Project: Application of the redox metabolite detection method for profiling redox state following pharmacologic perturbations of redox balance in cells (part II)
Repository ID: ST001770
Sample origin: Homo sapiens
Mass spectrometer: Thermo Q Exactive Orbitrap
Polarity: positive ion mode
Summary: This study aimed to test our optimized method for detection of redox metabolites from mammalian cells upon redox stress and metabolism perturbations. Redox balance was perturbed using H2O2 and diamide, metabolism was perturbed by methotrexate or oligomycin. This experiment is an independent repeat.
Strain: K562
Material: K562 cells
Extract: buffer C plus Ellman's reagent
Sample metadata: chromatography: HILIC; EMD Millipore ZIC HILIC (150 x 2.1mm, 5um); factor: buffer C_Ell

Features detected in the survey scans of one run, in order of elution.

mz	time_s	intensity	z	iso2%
255.118	509	7.0e5	-	-
129.054	509	6.7e5	-	-
147.065	509	6.6e5	-	-
233.063	509	5.8e5	-	-
219.097	509	4.6e5	-	-
159.051	509	3.8e5	-	-
351.158	509	3.6e5	-	-
563.110	509	3.4e5	-	-
192.065	509	3.3e5	-	-
111.044	509	3.2e5	-	-
167.034	509	3.2e5	-	-
286.149	509	3.1e5	-	-
210.097	509	3.0e5	-	-
202.035	509	2.9e5	-	-
212.087	509	2.8e5	-	-
200.113	509	2.8e5	-	-
129.018	509	2.5e5	-	-
384.950	509	2.0e5	-	-
349.100	509	1.8e5	-	-
294.117	509	1.7e5	-	-
181.033	509	1.7e5	-	-
173.056	509	1.6e5	-	-
128.070	509	1.4e5	-	-
234.185	509	1.4e5	-	-
248.112	509	1.3e5	-	-
160.060	509	1.2e5	-	-
196.081	509	1.1e5	-	-
154.086	509	9.7e4	-	-
195.101	509	8.1e4	-	-
246.000	509	7.3e4	-	-
156.029	511	8.4e5	-	-
209.077	511	7.5e5	-	-
191.102	511	7.3e5	-	-
144.029	511	6.0e5	-	-
148.060	511	5.5e5	-	-
231.097	511	5.3e5	-	-
337.160	511	5.2e5	-	-
178.071	511	4.7e5	-	-
302.070	511	3.9e5	-	-
111.008	511	3.4e5	-	-
223.081	511	3.4e5	-	-
230.113	511	3.3e5	-	-
299.134	511	3.1e5	-	-
257.066	511	2.8e5	-	-
414.005	511	2.7e5	-	-
707.074	511	2.4e5	-	-
395.046	511	2.3e5	-	-
215.016	511	2.1e5	-	-
128.034	511	2.1e5	-	-
191.066	511	2.0e5	-	-
346.124	511	1.9e5	-	-
344.041	511	1.5e5	-	-
126.055	511	1.4e5	-	-
658.064	511	1.4e5	-	-
119.085	511	1.2e5	-	-
198.112	511	1.2e5	-	-
446.053	513	9.9e5	-	-
444.056	513	9.8e5	-	-
285.046	513	9.7e5	-	-
177.043	513	8.7e5	-	-
179.040	513	7.7e5	-	-
230.095	513	7.5e5	-	-
342.043	513	7.0e5	-	-
499.056	513	6.8e5	-	-
448.050	513	6.1e5	-	-
283.049	513	6.0e5	-	-
719.056	513	5.9e5	-	-
497.059	513	5.7e5	-	-
287.043	513	5.7e5	-	-
501.053	513	5.5e5	-	-
109.028	513	5.2e5	-	-
391.053	513	4.5e5	-	-
393.050	513	4.2e5	-	-
442.059	513	3.5e5	-	-
264.053	513	3.3e5	-	-
513.126	513	3.2e5	-	-
360.139	513	2.6e5	-	-
450.047	513	2.6e5	-	-
233.026	513	2.5e5	-	-
503.050	513	2.4e5	-	-
721.053	513	2.3e5	-	-
402.217	513	1.9e5	-	-
389.055	513	1.9e5	-	-
81.033	513	1.9e5	-	-
289.040	513	1.9e5	-	-
181.037	513	1.8e5	-	-
99.044	513	1.8e5	-	-
788.614	513	1.8e5	-	-
495.062	513	1.7e5	-	-
115.039	513	1.5e5	-	-
169.049	513	1.5e5	-	-
787.602	513	1.4e5	-	-
100.039	513	1.1e5	-	-
172.060	513	9.8e4	-	-
219.026	516	8.2e5	-	-
292.102	516	7.4e5	-	-
194.084	516	6.6e5	-	-
142.047	516	5.4e5	-	-
84.044	516	4.3e5	-	-
386.145	516	4.3e5	-	-
414.177	516	3.7e5	-	-
240.142	516	2.5e5	-	-
307.025	516	2.0e5	-	-
234.097	516	1.8e5	-	-
315.087	516	1.5e5	-	-
458.235	516	1.4e5	-	-
125.076	518	1.0e6	-	-
286.139	518	6.1e5	-	-
203.043	518	5.2e5	-	-
446.158	518	4.6e5	-	-
390.105	518	4.6e5	-	-
221.063	518	4.4e5	-	-
332.146	518	4.2e5	-	-
193.095	518	4.0e5	-	-
761.586	518	3.7e5	-	-
786.599	518	3.6e5	-	-
407.075	518	3.3e5	-	-
89.107	518	3.2e5	-	-
399.144	518	3.0e5	-	-
248.016	518	2.7e5	-	-
416.224	518	2.6e5	-	-
86.096	518	1.8e5	-	-
130.142	518	1.3e5	-	-
789.616	518	1.1e5	-	-
157.074	520	8.5e5	-	-
138.066	520	7.3e5	-	-
950.928	520	5.4e5	-	-
430.229	520	3.4e5	-	-
196.064	520	3.2e5	-	-
307.997	520	7.0e4	-	-
336.086	522	5.8e5	-	-
135.101	522	4.0e5	-	-
259.107	524	9.1e5	-	-
296.065	524	7.0e5	-	-
666.130	526	9.8e5	-	-
72.055	526	8.6e5	-	-
125.000	526	8.3e5	-	-
87.055	526	8.2e5	-	-
132.091	526	7.8e5	-	-
87.079	528	7.9e5	-	-
264.142	528	6.3e5	-	-
131.870	528	5.6e5	-	-
72.055	531	8.3e5	-	-
154.058	531	5.8e5	-	-
115.069	533	3.9e5	-	-
443.065	533	3.0e5	-	-
308.217	533	1.5e5	-	-
178.059	535	4.0e5	-	-
158.165	537	6.4e5	-	-
950.596	537	5.0e5	-	-
199.100	537	3.6e5	-	-
157.074	539	8.0e5	-	-
213.098	539	7.3e5	-	-
112.112	539	6.7e5	-	-
391.101	539	5.9e5	-	-
214.032	539	5.3e5	-	-
162.076	539	4.9e5	-	-
371.041	539	4.7e5	-	-
319.039	539	4.6e5	-	-
143.995	539	4.5e5	-	-
339.263	539	2.9e5	-	-
195.123	539	2.9e5	-	-
75.100	539	2.5e5	-	-
175.119	539	2.4e5	-	-
626.238	539	2.2e5	-	-
370.051	539	2.1e5	-	-
144.065	539	2.0e5	-	-
367.164	539	9.6e4	-	-
502.136	541	9.7e5	-	-
149.023	541	6.8e5	-	-
118.079	541	6.5e5	-	-
156.070	541	6.1e5	-	-
248.034	541	5.8e5	-	-
244.165	541	5.6e5	-	-
170.065	541	4.7e5	-	-
377.202	541	4.6e5	-	-
950.707	541	3.9e5	-	-
237.108	541	3.8e5	-	-
687.145	541	3.1e5	-	-
427.160	541	3.0e5	-	-
381.144	541	2.7e5	-	-
228.232	541	2.5e5	-	-
386.146	541	2.4e5	-	-
164.084	541	2.3e5	-	-
89.107	541	2.2e5	-	-
97.028	541	2.1e5	-	-
208.045	541	1.7e5	-	-
112.087	541	1.3e5	-	-
145.049	543	6.2e5	-	-
152.047	543	5.2e5	-	-
760.582	543	5.2e5	-	-
524.119	543	4.5e5	-	-
127.039	543	3.9e5	-	-
163.060	543	3.4e5	-	-
338.341	543	3.4e5	-	-
171.055	543	3.1e5	-	-
665.163	543	2.8e5	-	-
209.077	543	2.0e5	-	-
97.991	543	1.8e5	-	-
235.633	546	7.3e5	-	-
428.036	546	5.1e5	-	-
214.091	546	4.8e5	-	-
272.171	546	3.4e5	-	-
277.199	546	3.3e5	-	-
194.084	546	2.9e5	-	-
225.071	546	2.4e5	-	-
158.154	546	2.1e5	-	-
210.061	546	2.0e5	-	-
70.065	546	1.4e5	-	-
308.217	546	8.0e4	-	-
147.123	548	8.7e5	-	-
73.789	548	7.2e5	-	-
130.042	548	6.7e5	-	-
151.048	548	5.4e5	-	-
625.737	548	3.3e5	-	-
152.031	548	3.3e5	-	-
102.128	548	3.2e5	-	-
524.057	550	5.3e5	-	-
914.142	550	4.6e5	-	-
147.096	550	4.4e5	-	-
112.023	550	3.5e5	-	-
130.031	550	3.1e5	-	-
130.066	550	2.9e5	-	-
147.063	550	2.6e5	-	-
177.123	550	2.5e5	-	-
313.143	550	1.6e5	-	-
136.062	552	9.6e5	-	-
293.145	552	6.6e5	-	-
92.016	552	5.4e5	-	-
190.118	552	5.3e5	-	-
789.129	552	5.1e5	-	-
112.039	552	3.5e5	-	-
583.114	552	2.7e5	-	-
522.120	554	9.8e5	-	-
130.056	554	9.5e5	-	-
130.089	554	6.8e5	-	-
108.011	554	6.7e5	-	-
458.100	554	6.3e5	-	-
130.068	554	3.0e5	-	-
235.041	554	2.8e5	-	-
329.192	554	2.7e5	-	-
85.052	554	2.1e5	-	-
129.848	554	1.9e5	-	-
147.321	554	1.9e5	-	-
126.026	556	6.5e5	-	-
85.028	556	4.5e5	-	-
420.331	556	4.1e5	-	-
147.057	556	3.4e5	-	-
130.034	556	2.7e5	-	-
633.118	558	7.2e5	-	-
708.128	558	4.6e5	-	-
883.147	558	3.9e5	-	-
351.055	558	2.2e5	-	-
102.074	558	2.0e5	-	-
167.048	558	1.7e5	-	-
239.148	558	1.4e5	-	-
126.027	561	8.7e5	-	-
258.075	561	8.2e5	-	-
473.119	561	7.8e5	-	-
758.132	561	7.1e5	-	-
265.114	561	5.7e5	-	-
143.048	561	4.9e5	-	-
868.366	561	3.5e5	-	-
876.107	561	3.4e5	-	-
127.019	561	3.0e5	-	-
483.108	561	2.9e5	-	-
70.029	561	2.6e5	-	-
125.984	561	1.8e5	-	-
171.138	561	1.7e5	-	-
219.174	561	1.3e5	-	-
751.093	563	7.2e5	-	-
113.023	563	5.2e5	-	-
126.017	563	4.8e5	-	-
142.021	563	4.5e5	-	-
323.144	563	4.4e5	-	-
111.008	563	3.7e5	-	-
420.318	563	2.6e5	-	-
368.081	563	2.6e5	-	-
585.554	563	2.4e5	-	-
98.024	563	2.3e5	-	-
493.110	563	2.0e5	-	-
400.028	563	2.0e5	-	-
502.066	563	2.0e5	-	-
187.126	563	1.7e5	-	-
256.012	563	1.5e5	-	-
72.044	565	5.5e5	-	-
133.066	565	4.5e5	-	-
301.114	565	3.1e5	-	-
228.232	565	2.3e5	-	-
118.079	565	2.3e5	-	-
433.330	565	1.8e5	-	-
147.124	565	1.6e5	-	-
161.128	565	1.5e5	-	-
159.117	565	1.0e5	-	-
190.071	567	8.0e5	-	-
159.029	567	7.3e5	-	-
266.086	567	6.5e5	-	-
273.018	567	5.8e5	-	-
449.050	567	2.7e5	-	-
231.097	567	2.4e5	-	-
115.039	567	2.2e5	-	-
75.100	567	2.0e5	-	-
222.097	567	1.9e5	-	-
101.017	567	1.8e5	-	-
130.022	567	1.7e5	-	-
97.028	567	1.5e5	-	-
126.055	567	1.4e5	-	-
416.066	567	9.9e4	-	-
145.049	567	9.0e4	-	-
375.052	569	8.7e5	-	-
567.049	569	6.3e5	-	-
383.038	569	6.2e5	-	-
361.056	569	5.5e5	-	-
116.070	569	5.2e5	-	-
284.028	569	4.3e5	-	-
391.017	569	4.2e5	-	-
372.044	569	4.0e5	-	-
551.073	569	4.0e5	-	-
516.032	569	3.5e5	-	-
210.087	569	3.2e5	-	-
281.061	569	3.1e5	-	-
219.047	569	2.9e5	-	-
180.086	569	2.8e5	-	-
157.074	569	2.7e5	-	-
868.866	569	2.7e5	2	-
263.087	569	2.6e5	-	-
258.519	569	2.4e5	-	-
589.281	569	2.4e5	-	-
100.076	569	2.4e5	-	-
465.015	569	2.3e5	-	-
500.054	569	2.3e5	-	-
101.060	569	2.3e5	-	-
378.083	569	2.3e5	-	-
72.081	569	2.2e5	-	-
361.171	569	2.2e5	-	-
420.013	569	2.1e5	-	-
258.054	569	2.1e5	-	-
175.119	569	1.8e5	-	-
270.054	569	1.7e5	-	-
316.059	569	1.7e5	-	-
306.074	569	1.7e5	-	-
255.016	569	1.7e5	-	-
761.585	569	1.7e5	-	-
74.060	569	1.5e5	-	-
83.270	569	1.4e5	-	-
136.021	569	1.3e5	-	-
228.111	569	1.2e5	-	-
333.176	571	7.9e5	-	-
263.073	571	7.2e5	-	-
162.076	571	7.0e5	-	-
375.040	571	6.8e5	-	-
333.103	571	6.1e5	-	-
267.097	571	4.8e5	1	-
371.041	571	4.8e5	-	-
232.042	571	4.5e5	-	-
234.076	571	3.7e5	-	-
274.103	571	3.6e5	-	-
276.998	571	3.5e5	-	-
391.192	571	3.4e5	-	-
333.112	571	2.7e5	-	-
88.076	571	2.5e5	-	-
144.065	571	2.4e5	-	-
172.116	571	2.2e5	-	-
120.044	571	2.2e5	-	-
169.986	571	2.0e5	-	-
89.107	571	1.8e5	-	-
272.171	571	1.7e5	-	-
544.173	571	1.7e5	-	-
214.986	571	1.7e5	-	-
158.154	571	1.7e5	-	-
332.924	571	1.5e5	-	-
194.117	571	1.2e5	-	-
239.139	573	6.0e5	-	-
384.114	573	5.6e5	-	-
190.107	573	3.9e5	-	-
144.982	573	2.6e5	-	-
227.102	573	2.1e5	-	-
154.044	573	2.0e5	-	-
122.096	573	1.3e5	-	-
242.076	578	7.5e5	-	-
166.062	582	5.9e5	-	-
91.784	584	4.9e5	-	-
183.734	586	5.9e5	-	-
366.951	586	4.2e5	-	-
102.128	586	3.1e5	-	-
184.049	588	9.0e5	-	-
184.415	588	5.4e5	-	-
71.073	588	4.2e5	-	-
355.068	588	3.5e5	-	-
184.104	591	7.9e5	-	-
871.197	591	7.1e5	-	-
76.459	593	3.6e5	-	-
170.092	593	2.9e5	-	-
76.457	593	2.8e5	-	-
376.026	595	8.4e5	-	-
184.090	595	7.5e5	-	-
149.023	595	5.4e5	-	-
110.071	595	4.9e5	-	-
116.070	595	4.5e5	-	-
272.999	595	4.2e5	-	-
